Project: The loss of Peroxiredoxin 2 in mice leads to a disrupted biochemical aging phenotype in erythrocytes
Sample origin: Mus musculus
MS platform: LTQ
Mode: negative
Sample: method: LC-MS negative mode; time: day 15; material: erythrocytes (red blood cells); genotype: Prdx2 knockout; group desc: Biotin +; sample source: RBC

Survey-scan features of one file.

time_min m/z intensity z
4.04 411.8 1.6e3 -
4.05 371.0 1.9e3 -
4.05 398.8 1.7e3 -
4.05 336.9 1.6e3 -
4.05 631.6 1.5e3 -
4.05 563.3 1.4e3 -
4.06 731.4 3.8e3 -
4.06 330.6 3.7e3 -
4.06 324.3 2.5e3 -
4.06 321.5 1.9e3 -
4.06 665.6 1.6e3 -
4.06 434.6 1.4e3 -
4.07 648.2 3.6e3 -
4.07 238.0 2.4e3 -
4.07 356.1 2.1e3 -
4.07 268.2 1.9e3 -
4.07 246.1 1.7e3 -
4.07 607.2 1.7e3 -
4.07 263.1 1.6e3 -
4.07 274.9 3.1e3 -
4.07 329.7 2.6e3 -
4.07 753.6 1.9e3 -
4.07 408.4 1.6e3 -
4.07 386.3 1.5e3 -
4.07 493.8 1.4e3 -
4.08 588.0 9.6e3 1
4.08 417.3 2.2e3 -
4.08 412.4 1.7e3 -
4.08 456.8 1.4e3 -
4.09 301.7 1.5e4 1
4.09 664.3 3.1e3 -
4.09 314.4 2.8e3 -
4.09 470.3 2.0e3 -
4.09 340.3 1.4e3 -
4.09 343.4 1.4e3 -
4.09 626.3 5.8e3 1
4.09 357.1 3.4e3 -
4.10 331.5 2.5e3 -
4.10 305.1 1.5e3 -
4.10 841.8 1.4e3 -
